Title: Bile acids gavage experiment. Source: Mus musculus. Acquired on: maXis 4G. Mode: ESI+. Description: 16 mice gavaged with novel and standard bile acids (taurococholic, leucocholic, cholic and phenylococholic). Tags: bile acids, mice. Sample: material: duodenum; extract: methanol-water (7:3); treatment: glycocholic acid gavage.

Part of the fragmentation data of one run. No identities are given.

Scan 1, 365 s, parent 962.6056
++++ >50%: 540.3039. +++ 15-50%: 541.3073. ++ 4-15%: 104.1120 184.0742 481.2330 542.3181.

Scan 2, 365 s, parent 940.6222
++++ >50%: 518.3224. +++ 15-50%: 519.3265. ++ 4-15%: 104.1115 184.0744 516.3043.

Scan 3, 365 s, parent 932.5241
++++ >50%: 518.3240 540.3026. +++ 15-50%: 184.0770 519.3229 541.3124. ++ 4-15%: 84.0469 104.1089 179.0513 185.0919 387.3006 481.2316 482.2468 505.2556 506.2821 507.2508 512.3277 513.2747 514.2771 516.3124 520.3282 542.3094 543.3213 557.2988 695.4611.

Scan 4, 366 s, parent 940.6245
++++ >50%: 518.3206. +++ 15-50%: 184.0744 516.3052 519.3237. ++ 4-15%: 104.1113 500.3125 517.3101 520.3259.

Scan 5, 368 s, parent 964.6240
++++ >50%: 540.3037. +++ 15-50%: 104.1106 541.3076 542.3211. ++ 4-15%: 481.2294 543.3256.

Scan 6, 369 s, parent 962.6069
++++ >50%: 540.3035. +++ 15-50%: 541.3035 542.3209. ++ 4-15%: 104.1107 481.2339 482.2289 543.3230.

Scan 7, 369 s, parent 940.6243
++++ >50%: 516.3036. +++ 15-50%: 517.3074 518.3211. ++ 4-15%: 104.1109 457.2318 519.3243.

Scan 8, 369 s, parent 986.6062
++++ >50%: 494.3223. +++ 15-50%: 495.3264 564.3065. ++ 4-15%: 104.1110 184.0764 508.3442 516.3076 565.3026.

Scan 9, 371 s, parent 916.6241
++++ >50%: 494.3215. +++ 15-50%: 495.3281. ++ 4-15%: 104.1116 184.0746 496.3260.

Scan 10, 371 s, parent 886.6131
++++ >50%: 494.3225. +++ 15-50%: 495.3254. ++ 4-15%: 104.1120 184.0749 496.3304.

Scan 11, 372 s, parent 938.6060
++++ >50%: 516.3060. +++ 15-50%: 517.3090. ++ 4-15%: 104.1111 457.2342 518.3159.

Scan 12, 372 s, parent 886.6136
++++ >50%: 494.3217. +++ 15-50%: 184.0765 495.3287. ++ 4-15%: 104.1110 496.3300 516.3058.

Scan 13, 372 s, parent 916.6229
++++ >50%: 494.3212. +++ 15-50%: 495.3202. ++ 4-15%: 104.1124 184.0730 516.3035 517.3143.

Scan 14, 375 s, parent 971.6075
++++ >50%: 494.3236. +++ 15-50%: 495.3249. ++ 4-15%: 104.1091 184.0740 337.2733 494.2645 496.3314.

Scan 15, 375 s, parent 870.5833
++++ >50%: 337.2710. +++ 15-50%: 338.2734 478.2923. ++ 4-15%: 339.2806 479.2926.

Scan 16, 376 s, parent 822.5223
++++ >50%: 542.3185. +++ 15-50%: 483.2458 543.3228. ++ 4-15%: 146.9841 337.2706 484.2469 544.3281.

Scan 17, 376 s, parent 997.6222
++++ >50%: 184.0743 520.3384. +++ 15-50%: 521.3408. ++ 4-15%: 482.3224 494.3214 522.3394.

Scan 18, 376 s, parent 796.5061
++++ >50%: 184.0738. +++ 15-50%: 104.1098 337.2747 483.2440 516.2993 542.3264. ++ 4-15%: 111.0746 146.9803 185.0788 186.0794 240.0920 359.2609 438.2069 457.2350 484.2506 502.3252 517.3049 520.3372 521.3471 542.2357 543.3228 544.3197.

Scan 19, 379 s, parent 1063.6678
++++ >50%: 184.0739 520.3377 544.3371. +++ 15-50%: 521.3420 542.3191 545.3411 1063.6700. ++ 4-15%: 185.0765 483.2443 522.3429 543.3224 546.3447 566.3189 1061.6498.

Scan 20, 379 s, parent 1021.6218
++++ >50%: 184.0744 544.3378. +++ 15-50%: 545.3405. ++ 4-15%: 520.3365 542.3199 546.3452.

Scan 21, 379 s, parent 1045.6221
++++ >50%: 184.0746 568.3380. +++ 15-50%: 566.3204 569.3410. ++ 4-15%: 185.0764 520.3458 521.3420 544.3349 567.3242 570.3469.

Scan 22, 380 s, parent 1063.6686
++++ >50%: 184.0745 520.3400 544.3384. +++ 15-50%: 521.3433 542.3199 545.3459 1063.6710. ++ 4-15%: 104.1119 185.0749 522.3417 542.2647 543.3320 566.3231 568.3300 590.3222 1061.6497.

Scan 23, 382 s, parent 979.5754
++++ >50%: 478.2895 502.2896. +++ 15-50%: 337.2719 361.2722 479.2906 484.2825 503.2904. ++ 4-15%: 338.2737 362.2753 460.2769 500.2704 504.2951 520.3345.

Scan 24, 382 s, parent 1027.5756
++++ >50%: 520.3373 521.3391 522.3420 526.2900. +++ 15-50%: 184.0746 502.2910 527.2927 542.3204. ++ 4-15%: 104.1127 361.2733 385.2727 484.2789 503.2932 508.2782 508.3365 523.3489 524.2755 543.3199 548.2756.

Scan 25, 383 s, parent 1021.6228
++++ >50%: 520.3376. +++ 15-50%: 521.3409 544.3380. ++ 4-15%: 184.0748 522.3427 542.3217 545.3413.

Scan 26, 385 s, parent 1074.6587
++++ >50%: 520.3367 542.3199 544.3333 545.3411 568.3367 569.3407. +++ 15-50%: 478.2928 502.2937 521.3446 543.3160 546.3458 566.3209 570.3420. ++ 4-15%: 104.1121 184.0688 337.2728 479.2921 501.2918 520.2848 526.2944 547.3388 567.3258 590.3249 591.3240 1039.6726 1040.6743 1061.6476 1063.6644.

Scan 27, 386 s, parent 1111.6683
++++ >50%: 542.3199 544.3375 568.3349 590.3256. +++ 15-50%: 104.1116 184.0742 520.3379 543.3274 545.3419 566.3207 569.3408 591.3217 1109.6537 1111.6674. ++ 4-15%: 483.2549 521.3447 531.2487 542.2666 567.3268 570.3431 592.3282 647.4335 671.4302.

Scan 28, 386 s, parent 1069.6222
++++ >50%: 184.0750 520.3362 521.3381 542.3162 544.3358 545.3434 568.3367. +++ 15-50%: 104.1117 522.3415 543.3204 546.3411 569.3398 1065.6648. ++ 4-15%: 105.1131 185.0821 483.2411 502.3320 523.3452 547.3478 566.3188 567.3175 570.3481 590.3180 591.3204 1064.6691 1066.6788.

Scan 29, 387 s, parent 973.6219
++++ >50%: 520.3365. +++ 15-50%: 184.0747 496.3360 521.3414. ++ 4-15%: 104.1104 313.2719 497.3370 518.3198 522.3477.

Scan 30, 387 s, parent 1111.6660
++++ >50%: 542.3175 544.3369 568.3420. +++ 15-50%: 104.1112 184.0733 496.3385 520.3386 543.3217 545.3425 566.3218 569.3433 590.3191 1109.6490 1111.6730. ++ 4-15%: 187.1110 507.2456 518.3154 521.3351 531.2370 546.3466 567.3160 570.3450 586.3336 591.3181 592.3202 593.3353.

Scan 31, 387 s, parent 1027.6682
++++ >50%: 184.0745 496.3374 508.3336 518.3213 520.3386 521.3404. +++ 15-50%: 104.1122 497.3394 509.3404 542.3169. ++ 4-15%: 313.2598 361.2684 478.2889 502.3305 504.2959 519.3332 520.2855 522.3408 523.3519 526.3020 530.3243 543.3216 544.3250 545.3461 566.3171 568.3377 590.3289 1025.6566.

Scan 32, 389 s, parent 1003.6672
++++ >50%: 184.0734 496.3357 518.3162. +++ 15-50%: 497.3404 508.3358 519.3202. ++ 4-15%: 104.1103 185.0750 459.2485 498.3419 506.3500 509.3405 520.3267 542.3157 544.3312 545.3372 991.6624 1003.6768.

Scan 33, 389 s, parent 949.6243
++++ >50%: 184.0743 496.3383. +++ 15-50%: 497.3409. ++ 4-15%: 185.0782 498.3431.

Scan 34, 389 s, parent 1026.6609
++++ >50%: 496.3365. +++ 15-50%: 184.0737 497.3426 518.3239 520.3375 542.3212. ++ 4-15%: 498.3423 519.3255 521.3334 544.3384 545.3418 568.3392 991.6721 1013.6612 1014.6439 1015.6799.

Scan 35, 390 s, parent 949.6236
++++ >50%: 184.0751 496.3370. +++ 15-50%: 497.3396. ++ 4-15%: 185.0770 518.3190.

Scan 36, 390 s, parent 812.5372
++++ >50%: 518.3190. +++ 15-50%: 184.0737 459.2459 519.3211. ++ 4-15%: 104.1117 146.9837 313.2754 460.2466.

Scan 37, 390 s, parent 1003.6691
++++ >50%: 184.0746. +++ 15-50%: 496.3367 497.3402 508.3365 518.3189 520.3326 542.3163 544.3370 546.3553 547.3552. ++ 4-15%: 104.1100 185.0797 454.2893 459.2521 506.3617 509.3478 519.3232 521.3360 528.3309 550.2916 566.3231 568.3475 1003.6725.

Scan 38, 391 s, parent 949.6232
++++ >50%: 184.0743 496.3375. +++ 15-50%: 497.3404. ++ 4-15%: 185.0766 498.3441.

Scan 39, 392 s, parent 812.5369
++++ >50%: 518.3193. +++ 15-50%: 184.0745 459.2444 519.3223. ++ 4-15%: 104.1104 146.9826 164.9323 164.9860 313.2728 314.2787 454.2866 460.2596 461.2500 520.3169 542.3333.

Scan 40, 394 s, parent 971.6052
++++ >50%: 496.3375 518.3190. +++ 15-50%: 104.1108 519.3181 520.3380. ++ 4-15%: 184.0740 459.2477 497.3388 521.3415.

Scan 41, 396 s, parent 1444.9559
++++ >50%: 991.6698 992.6760. +++ 15-50%: 993.6786. ++ 4-15%: 496.3365 497.3403.

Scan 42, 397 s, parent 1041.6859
++++ >50%: 496.3380 546.3529. +++ 15-50%: 497.3409 544.3381 547.3572 1041.6876. ++ 4-15%: 104.1108 184.0728 498.3417 518.3179 519.3245 545.3366 548.3639 1039.6798.

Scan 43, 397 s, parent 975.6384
++++ >50%: 496.3376. +++ 15-50%: 497.3410. ++ 4-15%: 104.1105 184.0752 498.3423 518.3207 519.3248 522.3544.

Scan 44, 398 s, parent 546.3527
++++ >50%: 184.0745. +++ 15-50%: 104.1113. ++ 4-15%: 146.9838 185.0770 339.2877 546.3545.

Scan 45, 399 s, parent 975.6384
++++ >50%: 496.3373. +++ 15-50%: 184.0745 497.3404. ++ 4-15%: 104.1104 518.3214 519.3232 522.3542.

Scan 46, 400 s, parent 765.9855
++++ >50%: 518.3190. +++ 15-50%: 104.1107 496.3364 519.3246. ++ 4-15%: 184.0755 459.2398 497.3402 520.3238 522.3523 544.3352.

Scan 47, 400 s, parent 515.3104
++++ >50%: 459.2462. +++ 15-50%: 104.1112. ++ 4-15%: 146.9834 313.2713 460.2482.

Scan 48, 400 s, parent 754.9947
++++ >50%: 496.3385 518.3194. +++ 15-50%: 104.1115 459.2451 497.3414 519.3256. ++ 4-15%: 184.0731 520.3282.

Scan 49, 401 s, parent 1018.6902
++++ >50%: 184.0734 496.3365 518.3192 522.3531. +++ 15-50%: 104.1109 497.3396 519.3229 520.3290 523.3563 1018.6927. ++ 4-15%: 185.0756 337.2725 459.2435 498.3435 521.3348 540.3610 1014.6554 1015.6718.

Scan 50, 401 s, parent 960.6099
++++ >50%: 480.3065. +++ 15-50%: 339.2879 481.3103. ++ 4-15%: 340.2913 462.2965 463.3000 482.3127.

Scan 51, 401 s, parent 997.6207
++++ >50%: 518.3196. +++ 15-50%: 184.0738 496.3374 497.3406 519.3228 522.3530. ++ 4-15%: 104.1117 459.2478 480.3089 498.3430 520.3351 993.6749.
